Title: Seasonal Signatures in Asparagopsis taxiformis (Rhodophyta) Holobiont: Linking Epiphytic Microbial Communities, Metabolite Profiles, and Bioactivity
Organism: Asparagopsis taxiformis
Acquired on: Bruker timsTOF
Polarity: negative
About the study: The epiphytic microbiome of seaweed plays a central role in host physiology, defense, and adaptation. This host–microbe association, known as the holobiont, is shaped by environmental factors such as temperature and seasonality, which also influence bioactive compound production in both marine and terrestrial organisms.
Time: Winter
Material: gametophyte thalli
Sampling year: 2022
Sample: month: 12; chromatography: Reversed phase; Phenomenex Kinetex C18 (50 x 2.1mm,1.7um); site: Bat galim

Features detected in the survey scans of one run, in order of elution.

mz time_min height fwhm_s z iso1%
376.7492 4.98 1.5e3 21 - -
452.6631 4.98 1.5e3 5 - -
538.7000 5.00 4.3e3 10 - -
430.8296 5.00 3.8e3 8 - -
570.6897 5.00 3.8e3 26 - -
574.6847 5.00 2.8e3 14 - -
178.0512 5.00 2.6e3 10 - -
540.6979 5.00 2.5e3 12 - -
322.8390 5.00 2.3e3 28 - -
472.7521 5.00 2.0e3 8 - -
404.7623 5.00 1.7e3 8 - -
580.6115 5.00 1.4e3 10 - -
380.8266 5.03 5.4e3 11 - -
676.5954 5.03 3.0e3 8 - -
678.5945 5.03 2.9e3 10 - -
536.7017 5.03 2.5e3 9 - -
392.8262 5.03 2.1e3 10 - -
496.6718 5.03 1.8e3 15 - -
320.8411 5.03 1.6e3 12 - -
406.7594 5.03 1.6e3 10 - -
642.6884 5.03 1.6e3 9 - -
324.8366 5.03 1.6e3 17 - -
350.8348 5.03 1.5e3 33 - -
518.7412 5.05 6.1e3 9 - -
376.8306 5.05 5.6e3 8 - -
370.7427 5.05 2.4e3 20 - -
686.6375 5.05 2.3e3 12 - -
538.6644 5.05 2.0e3 23 - -
396.8392 5.05 1.5e3 16 - -
368.8436 5.05 1.5e3 30 - -
680.5920 5.05 1.2e3 5 - -
512.7467 5.07 7.0e3 9 - -
422.6906 5.07 3.5e3 23 - -
366.7476 5.07 2.6e3 26 - -
628.6952 5.07 2.2e3 7 - -
688.6350 5.07 2.2e3 16 - -
598.6214 5.07 1.9e3 9 - -
494.6735 5.07 1.6e3 21 - -
684.6399 5.07 1.4e3 7 - -
332.7596 5.07 1.2e3 7 - -
560.6017 5.10 6.2e3 11 - -
566.5957 5.10 5.6e3 12 - -
368.7454 5.10 4.7e3 18 - -
178.8443 5.10 4.7e3 66 - -
620.5892 5.10 3.2e3 35 - -
568.6913 5.10 2.5e3 33 - -
616.5925 5.10 2.1e3 36 - -
622.5866 5.10 2.0e3 42 - -
600.6193 5.10 1.8e3 14 - -
486.6695 5.10 1.5e3 8 - -
568.5951 5.10 1.5e3 8 - -
532.8278 5.12 3.1e3 17 - -
352.8492 5.12 1.7e3 47 - -
224.8756 5.12 1.1e3 7 - -
460.7517 5.14 3.0e3 31 - -
442.7273 5.14 2.9e3 8 - -
534.8262 5.14 2.8e3 17 - -
462.7481 5.14 2.6e3 28 - -
140.9193 5.14 2.1e3 66 - -
370.9777 5.14 2.0e3 19 - -
490.7633 5.14 1.9e3 43 - -
367.8605 5.14 1.6e3 16 - -
346.7387 5.16 6.5e3 10 - -
348.7367 5.16 6.0e3 8 - -
140.9381 5.16 5.0e3 11 - -
138.9402 5.16 4.8e3 13 - -
424.6690 5.16 4.8e3 10 - -
426.6661 5.16 3.3e3 8 - -
358.7392 5.16 2.1e3 8 - -
372.9758 5.16 2.1e3 23 - -
344.7404 5.16 2.0e3 10 - -
360.7371 5.16 1.9e3 7 - -
492.7601 5.16 1.8e3 21 - -
204.9142 5.16 1.5e3 11 - -
180.8423 5.19 4.0e3 76 - -
530.6605 5.19 3.9e3 11 - -
124.9244 5.19 3.4e3 11 - -
126.9218 5.19 3.0e3 10 - -
448.7704 5.19 3.0e3 23 - -
103.0038 5.19 2.5e3 73 - -
450.7688 5.19 2.5e3 10 - -
142.9173 5.19 2.3e3 79 - -
448.7135 5.19 1.8e3 14 - -
299.0447 5.19 1.6e3 6 - -
598.5161 5.19 1.4e3 7 - -
506.6949 5.21 2.6e3 7 - -
450.7115 5.21 2.0e3 11 - -
550.5862 5.21 1.9e3 8 - -
206.9124 5.21 1.4e3 8 - -
418.7794 5.21 1.3e3 20 - -
308.7595 5.23 4.8e3 27 - -
558.6728 5.23 4.1e3 23 - -
434.6920 5.23 3.6e3 35 - -
430.6964 5.23 3.1e3 36 - -
286.7332 5.23 2.9e3 56 - -
560.6704 5.23 2.8e3 13 - -
460.7696 5.23 2.3e3 11 - -
552.5978 5.23 1.5e3 17 - -
412.7496 5.23 1.4e3 24 - -
522.6852 5.23 1.4e3 13 - -
414.6829 5.26 7.4e3 56 - -
392.7268 5.26 7.4e3 11 - -
396.7228 5.26 7.1e3 11 - -
444.7756 5.26 5.3e3 12 - -
432.6940 5.26 4.9e3 34 - -
602.5134 5.26 3.5e3 22 - -
600.5160 5.26 2.5e3 25 - -
458.7545 5.26 2.4e3 26 - -
586.7002 5.26 2.1e3 43 - -
414.7474 5.26 2.0e3 20 - -
518.6765 5.26 2.0e3 15 - -
416.7451 5.26 1.8e3 13 - -
312.7559 5.26 1.7e3 24 - -
160.9220 5.26 1.2e3 12 - -
446.7731 5.28 5.3e3 13 - -
390.6841 5.28 4.4e3 32 - -
392.6824 5.28 3.2e3 25 - -
284.7347 5.28 2.8e3 67 - -
642.5096 5.28 2.8e3 7 - -
604.5124 5.28 2.8e3 20 - -
670.5263 5.28 2.7e3 12 - -
588.7008 5.28 2.6e3 16 - -
420.7407 5.28 2.6e3 10 - -
590.6981 5.28 2.3e3 14 - -
442.7780 5.28 2.1e3 13 - -
640.5109 5.28 2.0e3 6 - -
644.5068 5.28 2.0e3 6 - -
618.5268 5.28 1.8e3 19 - -
456.7574 5.28 1.4e3 9 - -
758.5171 5.28 1.3e3 10 - -
242.8302 5.28 1.1e3 10 - -
310.7579 5.31 4.4e3 27 - -
380.8441 5.31 3.7e3 9 - -
418.7421 5.31 3.0e3 11 - -
620.5245 5.31 2.9e3 22 - -
269.2129 5.31 2.7e3 15 - -
764.3638 5.31 2.7e3 22 - -
668.5285 5.31 2.3e3 12 - -
462.7684 5.31 2.2e3 11 - -
642.7115 5.31 2.2e3 10 - -
434.7549 5.31 2.2e3 19 - -
766.3626 5.31 2.1e3 19 - -
306.7620 5.31 2.1e3 21 - -
472.6081 5.31 1.8e3 23 - -
488.7650 5.31 1.8e3 23 - -
382.8422 5.31 1.8e3 6 - -
144.9649 5.31 1.7e3 125 - -
640.7119 5.31 1.5e3 7 - -
550.8381 5.31 1.5e3 11 - -
522.6852 5.31 1.4e3 13 - -
552.8361 5.31 1.3e3 12 - -
606.5118 5.31 1.2e3 11 - -
432.7580 5.33 3.6e3 28 - -
430.7599 5.33 3.4e3 27 - -
622.5224 5.33 2.1e3 18 - -
358.9327 5.33 1.8e3 6 - -
276.8104 5.33 1.8e3 22 - -
388.6859 5.35 3.2e3 32 - -
516.6786 5.35 2.6e3 19 - -
762.3664 5.35 2.0e3 21 - -
470.6100 5.35 1.8e3 22 - -
452.5994 5.35 1.6e3 13 - -
592.6510 5.35 1.5e3 6 - -
261.0604 5.35 1.3e3 15 - -
416.8351 5.35 1.3e3 6 - -
440.7137 5.38 7.2e3 10 - -
442.7117 5.38 6.9e3 10 - -
642.5955 5.38 3.3e3 12 - -
508.6896 5.38 2.7e3 7 - -
512.6837 5.38 2.2e3 36 - -
510.6868 5.38 2.1e3 19 - -
762.4937 5.38 2.1e3 7 - -
550.5671 5.38 2.0e3 12 - -
856.3568 5.38 1.6e3 24 - -
858.3547 5.38 1.6e3 24 - -
258.8443 5.38 1.3e3 14 - -
498.7505 5.38 1.3e3 6 - -
226.8739 5.38 1.1e3 13 - -
578.5907 5.41 4.4e3 11 - -
576.5926 5.41 4.1e3 11 - -
474.7673 5.41 3.5e3 10 - -
625.5161 5.41 3.4e3 10 - -
480.7451 5.41 3.3e3 9 - -
480.7600 5.41 3.2e3 10 - -
632.6038 5.41 2.8e3 19 - -
623.5191 5.41 2.7e3 8 - -
580.5891 5.41 2.6e3 9 - -
474.6872 5.41 2.5e3 12 - -
554.6551 5.41 2.4e3 7 - -
574.5937 5.41 2.2e3 8 - -
552.6542 5.41 2.2e3 15 - -
436.6894 5.41 1.8e3 31 - -
498.1267 5.41 1.3e3 6 - -
452.6412 5.43 5.0e3 6 - -
584.6899 5.43 1.8e3 11 - -
478.6777 5.46 4.3e3 10 - -
486.6701 5.46 4.2e3 14 - -
568.5943 5.46 1.9e3 21 - -
700.5075 5.46 1.9e3 13 - -
312.7704 5.46 1.7e3 7 - -
